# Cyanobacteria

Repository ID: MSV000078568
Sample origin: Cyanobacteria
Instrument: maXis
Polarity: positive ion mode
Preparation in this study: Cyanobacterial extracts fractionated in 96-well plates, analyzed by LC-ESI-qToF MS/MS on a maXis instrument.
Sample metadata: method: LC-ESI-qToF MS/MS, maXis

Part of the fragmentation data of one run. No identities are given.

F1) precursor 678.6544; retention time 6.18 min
<mzs>676.747 661.472 609.672 576.212 575.658 557.275 549.361 525.215 498.150 489.242 460.879 351.918 351.146 270.986 269.135 253.052 233.031 226.954 175.110 169.014 151.082 145.056</mzs>
<intensities>490 1000 510 450 530 450 500 500 600 500 570 550 530 520 440 470 480 520 420 600 610 510</intensities>

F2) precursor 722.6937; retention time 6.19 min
<mzs>719.494 705.468 687.394 685.382 642.371 624.728 560.389 559.358 529.322 473.414 379.224 291.195 287.171 267.167 243.944 236.121 231.104 220.952 211.071 191.107 181.130 127.108</mzs>
<intensities>946 730 771 635 622 744 703 1000 703 676 622 635 744 676 689 798 730 635 676 622 771 662</intensities>

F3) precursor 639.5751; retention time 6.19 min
<mzs>622.473 600.213 595.304 587.061 570.053 561.181 540.240 526.858 507.156 490.233 480.467 477.278 420.888 412.323 327.200 241.140 170.090 169.141 158.963 155.099 155.067 100.046</mzs>
<intensities>778 762 698 746 730 1000 778 762 953 698 825 857 762 810 698 698 698 937 698 746 730 762</intensities>

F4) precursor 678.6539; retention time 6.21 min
<mzs>661.445 629.157 583.312 574.203 523.383 466.801 456.189 449.280 421.247 373.188 349.180 333.235 329.078 327.204 291.234 291.191 284.151 256.186 155.107 153.012 140.001 133.083</mzs>
<intensities>836 973 795 699 808 836 712 753 658 712 685 753 644 699 671 699 1000 685 699 658 630 617</intensities>

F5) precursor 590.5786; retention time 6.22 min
<mzs>588.386 584.317 573.404 544.183 523.780 509.263 494.573 466.243 443.190 414.354 349.169 291.225 289.144 283.206 248.996 247.211 226.951 211.109 182.173 134.085 128.949 115.038</mzs>
<intensities>842 930 1000 807 807 667 772 632 632 667 790 632 632 702 912 737 790 632 719 632 702 737</intensities>

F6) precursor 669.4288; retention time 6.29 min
<mzs>595.227 583.250 582.247 569.226 568.226 567.223 566.253 565.245 564.232 555.257 554.248 553.244 540.226 539.225 536.205 535.202 533.221 524.241 523.227 521.211 511.234 505.227</mzs>
<intensities>66 368 1000 96 196 354 61 95 53 65 239 435 95 109 59 94 155 58 82 88 163 106</intensities>

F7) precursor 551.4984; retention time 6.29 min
<mzs>525.298 525.236 466.249 465.249 426.210 425.219 382.175 328.087 287.147 285.078 265.126 243.121 215.088 210.942 201.056 172.067 171.066 169.084 156.075 142.064 140.077 127.037</mzs>
<intensities>374 504 610 1000 699 366 374 431 496 390 536 382 797 423 602 463 593 634 374 447 398 407</intensities>

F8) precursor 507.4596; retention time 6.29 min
<mzs>454.220 436.251 422.220 421.219 415.234 413.699 383.932 381.185 333.243 316.115 301.929 245.121 243.117 228.147 201.073 193.103 192.100 187.070 183.029 164.105 159.047 151.094</mzs>
<intensities>314 333 750 641 340 333 352 698 333 538 346 320 519 365 333 487 1000 417 320 667 327 333</intensities>

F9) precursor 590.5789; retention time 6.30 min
<mzs>573.397 572.794 567.971 528.477 528.395 528.212 468.248 409.119 361.207 358.990 350.208 331.168 307.134 301.141 291.263 257.130 227.126 220.099 211.081 200.098 111.044 109.063</mzs>
<intensities>1000 442 381 354 354 442 496 398 504 354 345 354 407 363 416 381 363 363 389 381 460 469</intensities>

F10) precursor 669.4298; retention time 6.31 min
<mzs>609.230 584.252 583.252 582.246 569.229 568.224 567.224 566.246 565.241 555.253 554.251 553.246 540.234 539.228 538.256 534.222 533.218 524.236 523.234 521.217 518.193 511.231</mzs>
<intensities>42 106 409 1000 60 291 610 44 117 76 354 368 44 200 42 47 95 36 55 39 51 74</intensities>

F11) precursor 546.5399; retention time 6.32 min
<mzs>529.433 529.379 526.992 503.254 482.179 444.251 406.997 403.229 402.701 392.072 346.158 339.277 305.108 287.131 231.162 211.144 188.067 177.116 163.110 140.140 138.061 133.088</mzs>
<intensities>482 1000 418 464 509 418 491 518 582 427 436 409 491 427 473 418 500 391 391 400 409 473</intensities>

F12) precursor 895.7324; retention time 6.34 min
<mzs>893.485 847.492 750.438 679.337 665.351 664.407 650.309 649.323 647.378 623.294 609.293 597.298 596.132 594.360 586.288 553.288 537.222 526.768 455.191 425.175 302.085 127.043</mzs>
<intensities>1000 249 224 182 185 212 200 227 212 179 170 240 167 182 194 203 200 179 240 294 215 176</intensities>

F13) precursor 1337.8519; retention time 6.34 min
<mzs>1265.895 880.522 820.162 672.265 671.261 670.335 670.257 670.161 670.046 669.423 669.349 669.255 667.999 648.803 603.197 583.245 582.246 565.234 478.708 372.955 360.035 132.991</mzs>
<intensities>12 11 11 15 133 24 400 16 12 12 19 1000 14 12 14 28 50 17 11 17 11 14</intensities>

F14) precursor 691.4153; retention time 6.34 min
<mzs>689.434 657.310 636.231 603.219 588.229 587.222 576.222 569.228 565.241 561.248 559.305 548.246 545.214 544.245 543.232 527.214 515.897 493.190 490.192 486.220 127.000 125.097</mzs>
<intensities>444 333 373 425 392 1000 366 432 575 373 399 327 412 471 386 327 392 340 320 333 346 333</intensities>

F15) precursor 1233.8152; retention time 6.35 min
<mzs>1152.344 1092.891 968.607 923.417 875.481 867.276 859.529 807.436 674.081 673.149 672.261 671.259 670.256 669.255 582.248 575.602 575.244 565.247 455.264 421.024 391.296 311.055</mzs>
<intensities>56 52 57 52 54 53 58 56 53 52 79 195 518 1000 57 58 69 89 53 78 74 69</intensities>

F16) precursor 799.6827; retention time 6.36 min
<mzs>785.476 783.475 710.439 680.211 625.466 621.420 523.917 507.256 433.058 357.229 357.142 333.937 307.113 299.194 275.211 269.172 245.187 243.172 147.078 133.101 129.060 111.078</mzs>
<intensities>615 756 628 692 795 846 679 1000 654 602 679 667 602 602 731 615 948 718 602 628 602 628</intensities>

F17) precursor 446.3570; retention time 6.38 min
<mzs>397.670 383.175 373.191 372.187 369.202 368.175 368.137 359.676 359.216 332.165 321.140 299.135 286.232 273.095 257.095 256.062 235.065 229.149 229.077 185.056 157.068 98.974</mzs>
<intensities>500 519 566 481 604 594 462 585 576 462 519 509 500 491 576 453 519 453 1000 491 462 481</intensities>

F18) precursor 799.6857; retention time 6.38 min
<mzs>797.453 748.858 732.009 677.307 664.839 639.415 629.133 592.270 535.272 532.362 525.371 371.166 349.235 341.248 331.179 313.273 279.206 249.197 199.108 197.137 153.089 123.113</mzs>
<intensities>1000 489 533 566 600 644 533 489 500 589 500 522 700 522 611 633 578 555 500 578 533 522</intensities>

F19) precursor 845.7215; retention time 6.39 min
<mzs>843.816 843.501 793.963 725.076 707.271 699.430 662.359 629.228 565.242 551.278 549.283 548.248 535.291 475.288 453.241 434.114 350.052 333.204 331.183 317.098 313.171 310.904</mzs>
<intensities>659 670 494 659 615 506 494 506 538 1000 637 549 791 527 538 527 516 593 637 494 582 483</intensities>

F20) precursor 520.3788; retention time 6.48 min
<mzs>518.358 511.734 489.252 449.218 442.730 412.199 400.675 399.903 397.174 396.699 380.447 373.182 316.111 310.887 297.067 296.104 271.081 258.168 247.078 226.949 188.097 160.077</mzs>
<intensities>932 1000 915 915 695 678 695 712 915 678 712 746 678 678 729 932 814 831 746 695 712 729</intensities>

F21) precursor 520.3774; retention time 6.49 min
<mzs>518.377 513.207 512.202 511.253 498.484 495.207 491.720 462.240 453.191 441.730 432.235 413.699 405.169 403.161 385.176 370.186 347.134 303.102 273.182 211.023 157.028 107.051</mzs>
<intensities>892 846 785 908 800 815 769 985 831 769 785 877 923 985 815 877 1000 785 938 877 923 785</intensities>

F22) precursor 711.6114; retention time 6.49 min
<mzs>709.427 709.268 669.857 668.539 621.869 593.250 583.688 566.119 553.350 522.207 441.396 417.199 390.175 301.107 295.133 271.104 215.147 211.136 201.124 197.165 161.088 107.082</mzs>
<intensities>706 603 633 736 721 603 691 633 1000 647 897 633 589 750 662 662 677 677 736 618 706 618</intensities>

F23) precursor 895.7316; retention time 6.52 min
<mzs>893.503 890.592 777.440 773.409 721.336 679.354 649.320 647.342 625.325 610.293 609.320 584.306 530.152 465.208 431.234 426.183 425.184 331.189 313.280 301.093 296.190 237.107</mzs>
<intensities>1000 387 438 387 650 511 496 401 416 577 445 409 380 686 380 394 518 643 394 723 416 380</intensities>

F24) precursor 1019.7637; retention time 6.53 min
<mzs>524.246 523.244 522.240 521.246 520.244</mzs>
<intensities>31 82 282 291 1000</intensities>

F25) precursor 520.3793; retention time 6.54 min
<mzs>518.238 432.224 167.999</mzs>
<intensities>891 922 1000</intensities>

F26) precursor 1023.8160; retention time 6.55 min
<mzs>767.308 757.375 726.985 655.810 625.396 525.251 524.248 523.334 523.245 522.241 522.106 521.247 521.188 520.243 389.024 359.088 347.091 346.061 335.167 305.107 302.742 292.983</mzs>
<intensities>21 23 21 21 21 30 44 21 481 1000 20 398 20 637 23 20 24 25 29 20 21 22</intensities>

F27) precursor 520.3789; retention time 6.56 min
<mzs>432.227</mzs>
<intensities>1000</intensities>

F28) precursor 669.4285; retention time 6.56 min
<mzs>667.488 667.402 654.211 628.320 609.217 583.247 582.248 568.225 567.222 565.233 554.251 553.242 540.229 539.228 535.205 520.214 512.238 505.227 419.201 400.217 262.921 228.098</mzs>
<intensities>67 1000 44 48 62 76 204 87 212 75 55 116 55 46 56 46 44 55 50 51 43 43</intensities>

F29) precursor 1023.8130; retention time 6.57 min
<mzs>989.563 906.528 824.388 721.721 697.758 653.235 635.788 617.213 566.970 523.247 522.588 522.242 521.244 520.244 515.359 364.086 363.089 305.132 257.149 185.029 171.947 163.110</mzs>
<intensities>157 89 96 104 87 96 102 85 98 517 89 1000 525 594 98 89 94 85 91 91 96 98</intensities>

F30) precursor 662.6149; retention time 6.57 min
<mzs>660.376 607.384 605.294 557.206 541.333 518.802 515.191 507.821 497.334 492.695 483.250 462.295 415.713 373.051 367.137 349.185 347.221 264.181 226.959 225.115 177.128 134.999</mzs>
<intensities>1000 569 569 607 569 569 595 658 557 595 620 595 747 709 595 595 633 709 645 595 607 658</intensities>

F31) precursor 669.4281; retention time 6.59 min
<mzs>667.401 644.780 584.260 583.248 582.245 570.220 568.231 567.219 565.295 555.248 554.245 553.239 539.238 538.199 534.228 512.232 495.233 494.269 358.316 343.232 183.136 124.047</mzs>
<intensities>1000 57 140 156 360 107 74 264 52 101 165 145 75 78 51 66 57 62 53 57 49 49</intensities>

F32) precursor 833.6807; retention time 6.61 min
<mzs>831.451 747.379 746.371 741.384 727.363 660.306 659.301 636.347 635.309 620.351 620.289 619.340 619.270 580.261 577.297 577.263 551.277 549.272 457.206 350.249 315.099 243.079</mzs>
<intensities>1000 134 136 192 190 134 242 141 130 174 161 132 199 183 253 210 237 154 206 170 246 132</intensities>

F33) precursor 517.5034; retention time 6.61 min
<mzs>515.311 488.148 449.137 445.060 437.346 396.187 389.248 374.131 338.116 335.258 334.118 312.098 274.077 197.034 182.969 176.039 158.969 137.130 136.039 135.085 132.031 131.082</mzs>
<intensities>776 1000 717 612 597 762 732 926 672 702 970 612 672 612 732 821 612 776 747 687 642 657</intensities>

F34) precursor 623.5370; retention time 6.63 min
<mzs>620.895 620.425 617.341 615.222 604.349 585.337 582.237 523.184 517.198 493.305 485.067 445.287 383.183 377.228 335.229 313.266 286.730 281.809 280.065 232.088 176.115 133.101</mzs>
<intensities>517 1000 609 529 517 483 471 494 471 529 644 471 862 506 805 506 552 494 621 609 540 506</intensities>

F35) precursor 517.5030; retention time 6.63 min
<mzs>511.261 508.767 498.497 446.241 430.227 414.152 403.144 396.686 385.172 343.048 331.157 330.115 323.154 316.111 310.112 281.098 260.928 241.073 239.001 192.096 189.023 145.063</mzs>
<intensities>688 721 1000 705 852 787 918 721 688 688 803 721 803 902 721 688 721 787 672 672 803 820</intensities>

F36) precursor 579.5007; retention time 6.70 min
<mzs>577.449 571.142 505.295 451.269 400.213 399.708 330.889 299.118 293.102 277.106 270.315 268.095 266.186 257.143 249.109 230.077 228.092 201.118 184.074 169.043 159.112 158.976</mzs>
<intensities>787 803 754 738 721 803 754 738 819 688 721 770 1000 688 688 754 688 688 934 869 967 819</intensities>

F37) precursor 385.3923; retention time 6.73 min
<mzs>383.366 382.736 373.105 351.240 345.200 342.208 339.142 336.677 336.260 326.341 307.186 307.162 303.282 279.143 273.073 271.311 271.137 264.161 237.028 215.027 199.052 173.074</mzs>
<intensities>770 623 721 738 639 901 705 819 688 656 770 672 639 869 1000 721 688 623 688 606 869 770</intensities>

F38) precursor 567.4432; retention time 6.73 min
<mzs>565.371 565.247 545.480 538.255 523.307 494.271 493.256 480.238 479.248 422.238 421.235 420.224 414.740 407.223 400.090 393.208 354.301 297.201 271.317 267.145 226.953 158.956</mzs>
<intensities>1000 165 168 319 172 557 157 165 275 172 385 209 154 168 187 227 172 216 168 187 165 187</intensities>

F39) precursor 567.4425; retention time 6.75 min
<mzs>565.368 565.241 564.860 538.253 537.254 526.110 510.308 509.284 494.268 479.253 449.206 422.241 421.239 404.144 393.207 323.193 294.946 249.181 247.113 199.098 183.117 109.105</mzs>
<intensities>1000 237 241 262 170 187 270 183 307 361 237 348 486 199 203 183 183 199 220 203 187 195</intensities>

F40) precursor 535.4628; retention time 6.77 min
<mzs>533.400 532.399 476.290 469.187 455.132 420.130 402.190 401.201 391.299 379.186 344.084 340.667 293.051 291.235 276.093 250.159 247.103 226.952 198.082 188.998 148.988 106.073</mzs>
<intensities>750 803 911 750 964 911 1000 750 839 857 750 786 750 750 964 786 786 732 928 839 732 911</intensities>

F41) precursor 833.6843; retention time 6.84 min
<mzs>831.468 799.460 787.437 707.357 698.644 689.344 662.333 661.322 650.365 621.282 609.283 597.285 579.294 565.275 505.255 497.203 469.154 441.177 373.107 349.173 313.271 301.087</mzs>
<intensities>973 613 420 607 420 420 700 1000 387 440 607 993 413 773 513 400 626 467 793 513 726 493</intensities>

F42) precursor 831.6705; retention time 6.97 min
<mzs>769.390 753.507 747.395 745.379 674.364 665.304 659.331 649.368 619.276 580.282 580.242 579.248 519.294 505.238 429.160 417.218 416.490 315.105 301.099 275.204 193.051 179.108</mzs>
<intensities>713 574 904 596 564 617 671 607 691 607 969 681 691 660 649 564 723 1000 681 543 660 660</intensities>

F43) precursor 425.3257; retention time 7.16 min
<mzs>421.263 413.730 413.682 413.217 405.727 397.247 385.179 369.224 353.697 336.168 335.205 333.172 331.160 329.179 318.183 288.923 277.214 275.038 196.107 173.073 158.994 110.974</mzs>
<intensities>448 448 469 713 454 413 685 420 490 420 385 385 580 524 392 1000 524 434 378 371 574 371</intensities>

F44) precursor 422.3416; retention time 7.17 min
<mzs>414.735 414.241 413.728 413.223 405.729 405.229 396.721 385.202 367.689 364.199 349.176 334.245 333.171 331.222 325.105 307.129 270.148 269.112 223.059 214.091 177.008 162.985</mzs>
<intensities>210 305 188 574 243 1000 210 188 188 188 316 184 342 195 217 191 202 184 184 202 217 191</intensities>

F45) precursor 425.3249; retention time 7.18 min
<mzs>422.233 414.734 413.725 405.729 405.227 383.205 379.193 379.150 315.174 304.127 301.113 294.121 288.919 285.130 267.134 261.229 248.119 247.106 158.995 147.119 133.089 119.095</mzs>
<intensities>385 838 405 1000 608 392 419 365 392 568 372 554 358 358 399 358 412 385 507 568 358 426</intensities>

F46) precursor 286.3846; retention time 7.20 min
<mzs>284.334 284.295 284.175 278.093 276.040 270.102 269.305 260.101 248.729 236.091 221.938 166.905 160.122 144.104 129.087 109.102 83.887</mzs>
<intensities>1000 658 285 241 266 272 316 329 228 259 278 405 259 259 266 316 241</intensities>

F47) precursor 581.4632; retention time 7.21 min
<mzs>570.814 565.474 553.284 537.247 510.293 494.267 479.236 449.221 446.724 436.261 421.243 419.245 353.877 348.137 315.149 309.229 284.061 280.151 226.880 213.103 134.099 105.069</mzs>
<intensities>405 360 1000 577 495 369 396 360 360 396 721 387 459 369 505 360 369 450 495 378 351 387</intensities>

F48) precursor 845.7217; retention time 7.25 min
<mzs>843.483 827.487 800.465 799.461 760.428 759.431 748.424 721.393 719.399 698.604 664.385 663.378 607.312 536.291 535.286 533.276 525.235 495.212 465.206 360.107 315.103 243.091</mzs>
<intensities>310 198 1000 627 198 787 204 195 469 195 213 236 276 319 489 385 230 207 264 267 195 193</intensities>

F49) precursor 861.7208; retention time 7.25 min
<mzs>859.480 815.458 757.454 727.412 705.380 687.391 647.372 624.341 623.336 619.348 609.318 607.340 523.262 515.235 513.232 505.230 483.217 469.198 383.171 373.110 371.167 301.087</mzs>
<intensities>400 672 450 444 750 706 606 478 517 422 578 444 394 433 483 428 1000 394 450 667 595 667</intensities>

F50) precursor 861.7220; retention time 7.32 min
<mzs>816.460 815.455 797.437 776.423 775.421 769.409 757.414 729.387 665.350 647.341 626.325 625.321 593.291 552.284 551.280 533.274 505.237 465.204 441.210 423.196 373.107 301.090</mzs>
<intensities>454 862 560 447 808 749 627 801 781 668 406 411 797 420 1000 585 461 648 560 409 562 571</intensities>

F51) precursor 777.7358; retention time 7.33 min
<mzs>775.338 767.434 759.496 677.266 640.790 622.409 597.414 596.413 577.379 531.302 517.357 432.329 413.096 334.253 271.140 262.183 243.169 239.232 227.123 171.113 133.104 125.061</mzs>
<intensities>900 614 643 600 686 614 1000 629 1000 714 614 700 600 643 600 600 614 657 757 729 614 657</intensities>

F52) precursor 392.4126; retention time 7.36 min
<mzs>374.299 370.829 322.882 276.930 264.190 262.181 251.181 250.175 239.189 236.158 227.183 222.183 221.173 206.112 204.817 192.135 192.096 190.160 185.129 138.057 122.912 122.056</mzs>
<intensities>1000 212 212 234 255 255 364 234 255 201 218 473 685 212 218 277 207 234 201 288 277 228</intensities>

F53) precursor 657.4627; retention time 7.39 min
<mzs>655.310 640.272 639.281 625.263 608.253 607.253 598.278 581.246 580.260 579.257 566.256 565.233 563.264 552.233 535.328 534.225 525.251 523.225 507.242 488.179 465.264 249.149</mzs>
<intensities>463 295 858 642 379 500 1000 363 337 310 289 284 595 337 289 416 331 289 268 310 279 268</intensities>

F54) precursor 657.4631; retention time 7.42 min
<mzs>655.101 639.278 634.915 607.252 598.269 597.272 596.213 581.201 580.258 569.258 564.272 558.267 551.214 534.222 533.249 524.232 523.243 509.236 508.242 477.258 395.253 246.119</mzs>
<intensities>304 433 316 1000 380 310 287 293 415 322 451 333 351 778 848 281 281 281 392 339 374 293</intensities>

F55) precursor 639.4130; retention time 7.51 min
<mzs>639.421 637.296 623.440 611.241 608.241 580.226 566.205 565.201 554.241 553.239 552.237 524.240 508.250 504.213 503.208 494.226 493.218 480.205 449.208 371.162 331.218 195.105</mzs>
<intensities>289 259 243 209 226 280 234 301 264 632 1000 247 339 389 431 310 213 218 209 335 243 226</intensities>

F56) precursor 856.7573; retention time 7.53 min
<mzs>827.489 815.455 811.493 757.452 733.401 729.391 704.405 703.403 649.320 575.291 537.223 519.289 425.193 425.163 379.174 373.108 367.188 333.231 313.276 277.128 212.061 167.108</mzs>
<intensities>497 356 436 883 417 337 503 1000 454 319 319 350 319 399 350 411 325 344 307 356 325 313</intensities>

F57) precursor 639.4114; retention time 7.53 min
<mzs>637.385 637.292 625.433 579.226 567.215 565.206 564.265 554.239 553.240 552.234 546.190 537.213 524.237 507.241 504.202 503.207 494.221 493.221 468.199 428.193 397.264 189.162</mzs>
<intensities>230 181 119 273 159 119 143 260 362 1000 123 224 242 217 166 244 190 615 125 121 128 119</intensities>

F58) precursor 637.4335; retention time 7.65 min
<mzs>621.268 620.262 619.247 575.223 574.219 573.206 565.238 556.203 546.219 545.213 536.233 535.230 530.224 529.226 528.211 518.215 517.221 503.204 499.213 490.189 489.220 430.921</mzs>
<intensities>126 205 781 132 135 348 223 155 295 1000 150 195 152 135 221 147 177 189 192 150 142 131</intensities>

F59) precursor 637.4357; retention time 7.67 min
<mzs>620.256 619.253 574.215 573.214 565.238 555.201 552.239 546.219 545.215 537.249 536.240 535.235 530.216 529.225 518.224 517.223 499.212 490.224 489.228 486.207 436.234 226.953</mzs>
<intensities>179 619 243 518 349 150 226 584 1000 177 199 199 290 204 268 445 442 194 150 172 189 165</intensities>

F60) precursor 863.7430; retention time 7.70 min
<mzs>861.497 845.484 828.485 817.463 775.422 757.405 729.381 717.420 689.349 687.360 647.356 638.312 626.331 607.307 593.295 568.316 549.255 465.198 372.170 371.159 316.112 315.105</mzs>
<intensities>1000 173 133 141 295 145 246 146 168 128 118 135 130 131 151 123 244 175 219 157 135 185</intensities>

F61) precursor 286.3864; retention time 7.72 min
<mzs>284.326 284.295 271.708 268.299 261.131 248.166 235.203 220.937 219.221 214.914 214.087 201.108 119.960</mzs>
<intensities>1000 245 273 288 424 352 259 309 288 266 360 295 424</intensities>

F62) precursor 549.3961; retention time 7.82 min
<mzs>531.236 523.257 522.255 521.253 506.217 504.243 503.246 495.260 494.260 493.260 475.217 462.205 461.198 449.268 449.228 448.230 434.201 433.199 422.243 421.237 420.229 419.223</mzs>
<intensities>137 150 287 1000 143 114 114 114 190 320 159 130 221 177 311 116 121 371 110 174 170 105</intensities>

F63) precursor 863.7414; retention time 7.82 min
<mzs>861.491 828.503 827.486 735.391 719.419 717.415 705.405 704.404 703.402 702.433 701.427 689.347 649.319 619.821 607.299 592.315 591.324 585.289 534.260 519.290 301.077 243.083</mzs>
<intensities>1000 278 271 445 213 396 274 189 195 290 220 311 573 192 238 287 253 265 259 201 216 534</intensities>
